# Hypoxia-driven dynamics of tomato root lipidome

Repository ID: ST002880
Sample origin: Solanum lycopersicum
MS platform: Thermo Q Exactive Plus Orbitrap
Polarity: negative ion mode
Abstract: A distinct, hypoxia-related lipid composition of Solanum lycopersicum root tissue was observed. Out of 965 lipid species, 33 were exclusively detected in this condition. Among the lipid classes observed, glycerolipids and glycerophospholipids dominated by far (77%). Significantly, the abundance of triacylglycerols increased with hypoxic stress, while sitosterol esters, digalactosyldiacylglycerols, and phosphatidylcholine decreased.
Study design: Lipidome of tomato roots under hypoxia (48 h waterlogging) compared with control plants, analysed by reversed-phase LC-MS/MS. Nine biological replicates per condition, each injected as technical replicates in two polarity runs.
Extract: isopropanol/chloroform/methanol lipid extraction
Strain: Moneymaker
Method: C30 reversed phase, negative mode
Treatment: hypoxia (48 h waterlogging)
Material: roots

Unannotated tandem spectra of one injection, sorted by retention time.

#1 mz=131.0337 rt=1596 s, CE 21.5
mz	Relative intensity
70.050	30
70.055	100
85.064	34
87.044	54
99.924	16
102.869	10
113.925	40
119.141	12
119.151	11
131.033	28

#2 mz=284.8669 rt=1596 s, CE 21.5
mz	Relative intensity
112.984	21
158.891	7
252.877	100

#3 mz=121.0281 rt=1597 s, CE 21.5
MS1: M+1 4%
mz	Relative intensity
71.068	13
71.073	7
91.116	3
121.028	100

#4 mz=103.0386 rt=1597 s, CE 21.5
mz	Relative intensity
57.033	100
59.049	24
103.039	23

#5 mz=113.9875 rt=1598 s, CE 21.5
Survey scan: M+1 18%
mz	Relative intensity
59.049	4
68.994	100
69.998	95
97.930	3
113.988	16

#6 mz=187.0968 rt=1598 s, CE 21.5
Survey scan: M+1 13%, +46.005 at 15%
mz	Relative intensity
125.096	41
135.003	3
135.982	4
142.896	5
143.898	10
155.177	3
158.892	11
159.892	12
176.187	3
187.097	100

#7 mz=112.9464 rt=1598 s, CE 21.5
mz	Relative intensity
68.994	100

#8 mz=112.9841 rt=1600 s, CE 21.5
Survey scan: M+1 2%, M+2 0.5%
mz	Relative intensity
68.994	100
112.984	10

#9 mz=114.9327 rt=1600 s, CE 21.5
mz	Relative intensity
68.994	90
97.930	10
99.924	35
114.933	100

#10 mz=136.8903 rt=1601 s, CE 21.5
mz	Relative intensity
79.075	2
82.051	2
93.033	15
93.044	6
136.890	100

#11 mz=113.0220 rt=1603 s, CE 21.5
mz	Relative intensity
68.994	100

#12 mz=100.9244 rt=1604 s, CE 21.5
mz	Relative intensity
99.869	2
99.924	34
100.924	49
100.932	100
100.944	27

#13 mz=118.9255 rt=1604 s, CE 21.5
mz	Relative intensity
100.924	9
118.923	100

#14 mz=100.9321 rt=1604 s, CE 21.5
mz	Relative intensity
99.924	30
100.924	48
100.932	100
100.944	31

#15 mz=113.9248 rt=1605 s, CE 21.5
mz	Relative intensity
57.033	4
59.048	4
68.994	100
69.998	89
97.930	5
113.925	33

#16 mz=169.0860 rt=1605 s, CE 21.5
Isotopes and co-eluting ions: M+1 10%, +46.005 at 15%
mz	Relative intensity
71.049	8
92.109	6
94.910	5
108.114	5
125.096	100
169.086	39

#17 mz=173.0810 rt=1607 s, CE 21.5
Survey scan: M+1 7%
mz	Relative intensity
59.012	13
60.054	6
111.080	50
112.875	7
112.984	8
129.878	16
173.081	100

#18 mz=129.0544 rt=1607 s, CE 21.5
mz	Relative intensity
56.994	34
61.987	64
85.028	100
101.023	45
101.984	36

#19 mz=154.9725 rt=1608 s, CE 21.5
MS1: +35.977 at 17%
mz	Relative intensity
58.990	10
60.986	29
68.994	16
101.037	2
111.080	2
112.984	100
154.972	3

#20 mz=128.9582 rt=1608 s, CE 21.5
mz	Relative intensity
53.915	47
85.028	100

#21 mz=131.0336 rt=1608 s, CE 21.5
mz	Relative intensity
70.922	100
85.064	37
87.044	56
99.925	21
111.016	16
113.925	68
131.033	25

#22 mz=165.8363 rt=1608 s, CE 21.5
mz	Relative intensity
69.009	4
165.836	100

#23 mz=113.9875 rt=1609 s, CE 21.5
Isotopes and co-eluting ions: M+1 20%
mz	Relative intensity
57.033	3
59.049	5
61.008	2
68.994	100
69.998	93
79.871	3
97.930	8
113.988	21

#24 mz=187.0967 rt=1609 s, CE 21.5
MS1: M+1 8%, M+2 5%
mz	Relative intensity
62.993	4
71.069	14
97.883	4
99.924	4
100.933	4
105.979	3
115.920	4
125.096	48
142.897	27
143.898	34
158.892	39
159.893	54
187.097	100

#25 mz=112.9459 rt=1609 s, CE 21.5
mz	Relative intensity
68.994	100

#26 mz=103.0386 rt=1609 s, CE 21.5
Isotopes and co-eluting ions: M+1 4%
mz	Relative intensity
57.033	100
59.049	28
61.987	9
103.039	24

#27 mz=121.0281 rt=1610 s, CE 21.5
mz	Relative intensity
69.482	3
69.838	38
71.379	3
91.341	3
121.028	100

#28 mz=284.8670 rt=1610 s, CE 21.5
mz	Relative intensity
61.957	4
70.877	26
112.984	19
158.890	10
163.867	4
204.063	5
230.291	4
248.118	5
252.877	100
261.182	5
268.765	4

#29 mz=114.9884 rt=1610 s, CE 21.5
mz	Relative intensity
68.994	100
78.908	7
97.930	18
99.924	93
114.989	14

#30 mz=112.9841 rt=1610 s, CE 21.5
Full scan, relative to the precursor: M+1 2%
mz	Relative intensity
68.994	100
112.984	11

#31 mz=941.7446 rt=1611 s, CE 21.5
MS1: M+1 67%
mz	Relative intensity
71.041	33
121.995	47
215.857	40
219.150	100
339.327	52
374.425	42
389.327	40
437.157	37

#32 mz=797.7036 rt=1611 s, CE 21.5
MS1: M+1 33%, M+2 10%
mz	Relative intensity
126.028	2
143.065	2
204.194	2
246.962	2
342.206	2
520.784	2
548.660	2
557.981	3
753.716	3
797.703	100

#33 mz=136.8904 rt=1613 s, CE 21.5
mz	Relative intensity
93.033	11
93.044	7
116.917	3
136.890	100

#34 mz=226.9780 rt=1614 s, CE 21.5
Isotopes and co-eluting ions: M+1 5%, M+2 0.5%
mz	Relative intensity
68.994	7
112.984	100

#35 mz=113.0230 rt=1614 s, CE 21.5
mz	Relative intensity
68.994	100

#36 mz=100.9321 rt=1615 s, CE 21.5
mz	Relative intensity
99.924	40
100.924	46
100.932	100
100.944	38

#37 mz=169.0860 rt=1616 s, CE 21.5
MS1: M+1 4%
mz	Relative intensity
70.896	31
71.048	5
83.969	4
125.096	100
169.086	34

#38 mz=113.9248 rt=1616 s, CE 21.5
mz	Relative intensity
57.033	3
59.049	4
68.994	100
69.998	82
97.930	4
113.925	30

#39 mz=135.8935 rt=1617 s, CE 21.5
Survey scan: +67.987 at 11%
mz	Relative intensity
53.360	5
61.977	6
68.248	5
69.674	21
69.678	56
71.235	5
100.610	6
113.121	5
113.642	6
135.894	100

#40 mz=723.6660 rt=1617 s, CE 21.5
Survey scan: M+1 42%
mz	Relative intensity
58.687	3
69.612	10
69.616	37
80.409	5
115.663	3
129.411	3
189.557	3
242.589	4
311.821	3
723.665	100

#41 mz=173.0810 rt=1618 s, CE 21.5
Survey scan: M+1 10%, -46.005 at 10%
mz	Relative intensity
56.987	5
59.012	13
99.924	7
111.080	70
129.878	21
145.035	7
145.086	6
173.081	100

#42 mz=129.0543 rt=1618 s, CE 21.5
mz	Relative intensity
62.116	30
71.180	100
71.184	72
101.023	39
129.054	57

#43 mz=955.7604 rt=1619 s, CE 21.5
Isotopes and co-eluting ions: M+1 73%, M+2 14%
mz	Relative intensity
311.202	89
393.767	93
453.169	81
555.085	100

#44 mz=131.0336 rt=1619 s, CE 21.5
mz	Relative intensity
59.012	24
65.093	19
85.064	24
87.044	100
99.924	64
113.101	19
113.925	97
131.034	35

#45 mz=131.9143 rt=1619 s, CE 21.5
mz	Relative intensity
77.993	3
79.073	3
99.925	10
100.932	8
115.919	100

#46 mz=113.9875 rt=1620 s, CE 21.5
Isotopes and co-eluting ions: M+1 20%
mz	Relative intensity
57.033	2
59.049	5
68.994	100
69.997	98
97.930	3
113.988	19

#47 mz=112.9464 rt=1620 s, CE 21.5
mz	Relative intensity
68.994	100

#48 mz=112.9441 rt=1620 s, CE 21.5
mz	Relative intensity
68.994	100

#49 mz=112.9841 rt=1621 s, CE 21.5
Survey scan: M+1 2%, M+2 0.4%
mz	Relative intensity
68.994	100
112.984	10

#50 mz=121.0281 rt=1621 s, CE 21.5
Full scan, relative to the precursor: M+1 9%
mz	Relative intensity
52.184	4
61.412	3
71.121	5
71.125	10
73.938	3
84.595	3
121.028	100

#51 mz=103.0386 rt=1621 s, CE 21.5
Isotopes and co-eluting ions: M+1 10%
mz	Relative intensity
53.914	9
57.033	100
59.049	32
103.039	33
